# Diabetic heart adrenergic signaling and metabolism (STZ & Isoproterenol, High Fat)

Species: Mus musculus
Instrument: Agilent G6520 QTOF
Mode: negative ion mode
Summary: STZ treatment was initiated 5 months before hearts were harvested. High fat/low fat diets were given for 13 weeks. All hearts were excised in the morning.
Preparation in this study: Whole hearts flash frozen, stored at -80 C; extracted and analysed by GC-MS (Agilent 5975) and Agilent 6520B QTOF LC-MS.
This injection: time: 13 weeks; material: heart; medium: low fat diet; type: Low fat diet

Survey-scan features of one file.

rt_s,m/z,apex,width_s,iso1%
67,271.084,9.1e2,75,-
69,845.599,7.4e2,30,-
73,285.083,1.2e3,50,-
73,837.520,1.0e3,24,45
73,208.060,1.0e3,33,-
73,872.538,7.5e2,20,-
74,683.554,8.1e2,19,-
74,367.226,7.7e2,32,-
75,211.066,1.6e3,57,-
77,120.032,8.3e2,7,-
77,671.562,7.3e2,14,-
79,824.482,9.7e2,20,-
79,685.572,7.8e2,39,-
80,863.534,1.0e3,54,-
80,698.518,7.6e2,23,-
81,636.185,1.0e3,25,-
81,777.519,9.1e2,20,-
81,275.093,7.6e2,19,-
83,629.503,3.8e3,38,-
83,678.456,8.1e2,9,-
84,637.182,1.1e3,28,-
84,233.029,7.4e2,14,-
85,116.954,1.1e3,36,-
86,676.454,1.6e3,49,-
86,868.531,8.7e2,62,-
86,832.477,8.4e2,9,-
86,730.476,7.7e2,13,-
87,836.514,1.7e3,66,-
87,938.958,8.2e2,44,-
88,699.495,1.1e3,24,-
88,289.042,1.1e3,72,-
88,657.536,1.0e3,19,-
89,391.268,1.1e3,65,-
89,444.114,7.6e2,35,-
90,677.458,2.0e3,42,-
90,679.480,9.3e2,18,-
90,700.499,8.7e2,34,-
90,826.468,7.7e2,34,-
91,701.470,2.1e3,32,53
91,652.514,1.1e3,40,-
